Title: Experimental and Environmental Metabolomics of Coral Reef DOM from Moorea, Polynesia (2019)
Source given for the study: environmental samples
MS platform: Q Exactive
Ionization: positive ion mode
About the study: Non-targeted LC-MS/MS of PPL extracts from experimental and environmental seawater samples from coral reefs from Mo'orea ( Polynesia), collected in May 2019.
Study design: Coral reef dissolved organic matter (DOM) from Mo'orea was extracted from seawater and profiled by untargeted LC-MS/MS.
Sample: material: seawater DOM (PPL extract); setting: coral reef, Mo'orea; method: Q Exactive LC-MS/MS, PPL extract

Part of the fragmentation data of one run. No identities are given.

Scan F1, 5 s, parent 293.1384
mass = 275.1289; 247.1321; 229.1224; 159.1170; 187.1120; 145.1011; 201.1276; 173.0963; 119.0854; 233.1162; 205.1225; 247.0961; 247.1688; 105.0700
Abund = 100; 81; 78; 71; 70; 59; 58; 51; 50; 49; 46; 46; 46; 45

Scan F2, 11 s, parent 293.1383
mass = 275.1289; 247.1332; 229.1230; 187.1118; 159.1170; 173.0963; 119.0857; 133.1014; 233.1168; 275.1646; 161.0964; 145.1018; 201.1277; 247.0950
Abund = 100; 82; 72; 72; 68; 58; 57; 53; 52; 52; 49; 49; 47; 42

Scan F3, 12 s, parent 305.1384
mass = 305.1407; 129.0184; 287.1647; 259.1329; 287.1293; 199.1116; 157.1014; 159.1169; 171.1169; 241.1230; 217.1221; 245.1532; 259.1701; 231.1384
Abund = 100; 71; 57; 55; 52; 45; 42; 39; 36; 35; 33; 31; 31; 30

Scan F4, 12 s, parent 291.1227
mass = 273.1494; 245.1539; 159.1167; 217.1230; 171.1167; 245.1168; 227.1070; 157.1016; 185.1322; 273.1138; 145.1015; 231.1380; 199.1122; 203.1069
Abund = 100; 87; 76; 75; 74; 73; 70; 66; 64; 61; 59; 56; 56; 55

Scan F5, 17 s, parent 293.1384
mass = 275.1286; 247.1326; 187.1120; 159.1169; 229.1225; 201.1276; 145.1011; 233.1168; 173.0969; 119.0856; 219.1374; 205.1221; 215.1070; 107.0858
Abund = 100; 84; 71; 66; 64; 57; 56; 51; 48; 47; 47; 44; 43; 42

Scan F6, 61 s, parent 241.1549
mass = 96.0808; 223.1446; 241.1564; 85.0650; 114.0915; 97.0649; 224.1278; 223.1088; 128.0709; 100.0759; 163.0751; 195.1155; 107.0858; 135.0808
Abund = 100; 65; 63; 32; 22; 7; 7; 5; 4; 3; 3; 3; 3; 3

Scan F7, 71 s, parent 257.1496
mass = 240.1233; 257.1521; 112.0758; 128.0707; 222.1127; 111.0441; 95.0492; 212.1281; 100.0759; 239.1406; 194.1176; 140.0707; 113.0598; 114.0914
Abund = 100; 51; 28; 28; 23; 15; 13; 12; 11; 10; 9; 8; 8; 7

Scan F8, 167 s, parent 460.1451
mass = 425.0989; 407.0963; 379.1026; 407.1359; 361.0914; 389.1238; 361.1289; 333.0970; 343.1185; 397.1116; 425.1509; 227.1754; 389.0852; 315.0864
Abund = 100; 86; 85; 64; 64; 58; 55; 46; 45; 43; 42; 39; 37; 34

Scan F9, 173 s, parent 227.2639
mass = 100.1121; 209.1649; 83.0857
Abund = 100; 27; 4

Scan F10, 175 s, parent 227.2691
mass = 100.1120; 209.1649; 83.0856
Abund = 100; 28; 4

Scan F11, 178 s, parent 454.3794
mass = 227.1756; 228.1787; 100.1121; 209.1649; 210.1683; 101.1154
Abund = 100; 97; 66; 23; 22; 21

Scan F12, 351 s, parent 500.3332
mass = 210.1491; 500.3385; 114.0915; 482.3227; 256.1547; 337.2127; 224.1284; 228.1597; 129.0911; 182.1541; 96.0808; 206.1178; 100.1121; 245.1860
Abund = 100; 53; 46; 38; 30; 28; 28; 27; 26; 24; 22; 20; 18; 13

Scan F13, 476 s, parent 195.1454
mass = 195.1473; 122.0572; 121.0551; 120.0526; 102.0803; 110.0682; 119.0493; 101.0790; 103.0833; 167.0856; 92.0575; 163.0390; 111.0715; 109.0650
Abund = 100; 55; 53; 19; 3; 2; 2; 2; 2; 2; 1; 1; 1; 1

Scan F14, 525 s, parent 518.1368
mass = 518.1367; 418.9957; 402.9644; 400.9845; 417.0160; 99.0441; 95.0857
Abund = 100; 80; 16; 13; 9; 2; 2

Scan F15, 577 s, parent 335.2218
mass = 271.2059; 317.2113; 109.1013; 335.2198; 173.1326; 95.0856; 107.0856; 141.0911; 318.1788; 133.1012; 299.2010; 289.2165; 147.1170; 171.1169
Abund = 100; 85; 75; 71; 70; 63; 53; 50; 47; 47; 47; 46; 46; 46

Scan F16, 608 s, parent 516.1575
mass = 516.1575; 344.9768; 91.0574; 415.0370; 326.9652; 399.0059; 433.0471
Abund = 100; 53; 25; 18; 2; 1; 1

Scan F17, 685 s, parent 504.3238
mass = 403.2036; 459.2661; 347.1409; 291.0782
Abund = 100; 49; 40; 27

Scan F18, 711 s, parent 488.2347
mass = 299.0620; 281.0511; 199.1328; 283.0307; 131.1069
Abund = 100; 10; 10; 5; 2

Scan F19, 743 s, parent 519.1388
mass = 299.0620; 167.0556; 91.0574; 149.0451; 344.9768; 281.0511; 283.0308; 359.0284; 415.0353; 239.0954; 225.0438; 223.0640; 221.0850
Abund = 100; 35; 23; 22; 22; 12; 11; 10; 10; 7; 4; 4; 3

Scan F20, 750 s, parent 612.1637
mass = 299.0619; 225.0430; 355.0701; 223.0638; 281.0510; 297.0827; 285.0098; 91.0574; 283.0305; 227.0222; 373.0808; 268.9785
Abund = 100; 28; 28; 25; 12; 11; 10; 10; 8; 6; 4; 2

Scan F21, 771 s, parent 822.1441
mass = 91.0575; 167.0556; 299.0621; 149.0450; 418.9959; 460.9522; 239.0953; 344.9777; 225.0439; 594.9409; 355.0719; 359.0298; 415.0390; 285.0109
Abund = 100; 74; 38; 34; 33; 29; 26; 26; 21; 18; 15; 14; 14; 13
